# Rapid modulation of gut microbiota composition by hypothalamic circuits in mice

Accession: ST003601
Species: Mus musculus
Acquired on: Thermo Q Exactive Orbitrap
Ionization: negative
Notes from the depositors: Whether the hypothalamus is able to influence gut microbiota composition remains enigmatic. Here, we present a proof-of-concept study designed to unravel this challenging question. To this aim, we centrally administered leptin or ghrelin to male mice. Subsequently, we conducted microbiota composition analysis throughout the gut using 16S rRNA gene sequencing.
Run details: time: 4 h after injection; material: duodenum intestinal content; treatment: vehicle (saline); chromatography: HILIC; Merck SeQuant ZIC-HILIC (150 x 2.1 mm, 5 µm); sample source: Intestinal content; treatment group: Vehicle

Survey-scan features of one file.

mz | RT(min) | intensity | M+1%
136.8929 | 2.91 | 6.1e4 | -
109.0419 | 2.91 | 5.1e4 | -
88.0045 | 2.91 | 5.0e4 | -
91.0149 | 2.91 | 4.7e4 | -
162.0241 | 2.91 | 4.2e4 | -
294.1015 | 2.91 | 4.1e4 | -
278.1066 | 2.97 | 8.2e5 | 12
182.9828 | 2.97 | 3.6e5 | -
112.9813 | 2.97 | 1.1e5 | -
127.0050 | 2.97 | 4.1e4 | -
125.0368 | 2.97 | 3.4e4 | -
231.0990 | 3.02 | 7.1e5 | -
135.0321 | 3.02 | 2.2e5 | -
162.0572 | 3.02 | 2.0e5 | -
685.4841 | 3.02 | 1.7e5 | 47
755.5275 | 3.02 | 1.2e5 | -
713.5150 | 3.02 | 1.1e5 | -
441.1764 | 3.02 | 1.0e5 | -
197.9906 | 3.02 | 8.4e4 | -
318.0290 | 3.08 | 6.5e5 | -
343.0820 | 3.08 | 4.5e5 | -
193.0362 | 3.08 | 3.2e5 | -
133.9930 | 3.08 | 1.5e5 | -
757.5408 | 3.08 | 8.1e4 | -
317.0189 | 3.08 | 7.9e4 | -
91.0129 | 3.08 | 5.2e4 | -
325.2385 | 3.08 | 4.9e4 | -
453.2850 | 3.08 | 4.0e4 | -
182.9981 | 3.13 | 2.9e5 | -
303.0027 | 3.13 | 2.8e5 | -
110.9730 | 3.13 | 2.4e5 | -
79.9572 | 3.13 | 2.3e5 | -
229.0063 | 3.13 | 1.9e5 | -
318.9322 | 3.13 | 1.5e5 | -
366.9845 | 3.13 | 1.3e5 | -
140.0114 | 3.13 | 5.6e4 | -
110.9811 | 3.19 | 3.0e5 | -
624.2536 | 3.19 | 3.0e5 | 34
110.9806 | 3.19 | 1.5e5 | -
183.0055 | 3.19 | 1.1e5 | -
90.9922 | 3.19 | 4.0e4 | -
111.9765 | 3.24 | 4.6e5 | -
224.8039 | 3.24 | 3.8e5 | -
226.8017 | 3.24 | 2.1e5 | -
91.9902 | 3.24 | 1.9e5 | -
167.0195 | 3.24 | 1.3e5 | -
373.1730 | 3.24 | 1.0e5 | -
174.0239 | 3.24 | 8.4e4 | -
223.0651 | 3.30 | 8.8e5 | -
246.9919 | 3.30 | 7.1e5 | -
103.0047 | 3.30 | 6.6e5 | -
128.3213 | 3.30 | 4.6e5 | -
245.0126 | 3.30 | 3.1e5 | -
511.9535 | 3.30 | 2.9e5 | -
296.9816 | 3.30 | 2.6e5 | -
400.1075 | 3.30 | 2.0e5 | -
721.4811 | 3.30 | 1.2e5 | -
485.2209 | 3.30 | 1.1e5 | -
508.3279 | 3.30 | 7.5e4 | -
157.8732 | 3.30 | 5.4e4 | -
494.2581 | 3.35 | 8.2e5 | -
531.2980 | 3.35 | 7.4e5 | -
275.0230 | 3.35 | 7.2e5 | -
527.2665 | 3.35 | 6.9e5 | -
245.9843 | 3.35 | 6.4e5 | -
378.1593 | 3.35 | 5.9e5 | -
194.0465 | 3.35 | 5.7e5 | -
216.9817 | 3.35 | 5.0e5 | -
364.1800 | 3.35 | 4.9e5 | -
390.1598 | 3.35 | 3.5e5 | -
334.1331 | 3.35 | 3.0e5 | -
255.9924 | 3.35 | 2.8e5 | -
218.9657 | 3.35 | 2.7e5 | -
719.4668 | 3.35 | 2.5e5 | 40
130.9312 | 3.35 | 2.2e5 | -
294.1017 | 3.35 | 2.1e5 | -
529.2830 | 3.35 | 2.1e5 | -
308.1176 | 3.35 | 2.0e5 | -
134.8960 | 3.35 | 1.9e5 | -
100.0049 | 3.35 | 1.4e5 | -
543.2625 | 3.35 | 1.2e5 | -
179.0393 | 3.35 | 1.1e5 | -
220.9629 | 3.35 | 1.0e5 | -
82.9465 | 3.35 | 9.3e4 | -
375.1665 | 3.40 | 4.3e5 | -
159.0309 | 3.40 | 3.1e5 | -
133.0155 | 3.40 | 2.9e5 | -
510.2882 | 3.40 | 2.7e5 | -
224.0241 | 3.40 | 2.6e5 | -
122.9771 | 3.40 | 2.6e5 | -
203.0029 | 3.40 | 2.2e5 | -
91.9911 | 3.40 | 1.9e5 | -
362.1645 | 3.40 | 1.6e5 | -
72.9932 | 3.40 | 1.5e5 | -
747.4980 | 3.40 | 1.1e5 | -
265.1476 | 3.40 | 1.1e5 | -
178.9782 | 3.40 | 1.1e5 | -
139.0049 | 3.40 | 1.0e5 | -
199.0732 | 3.40 | 9.4e4 | -
106.0058 | 3.40 | 6.4e4 | -
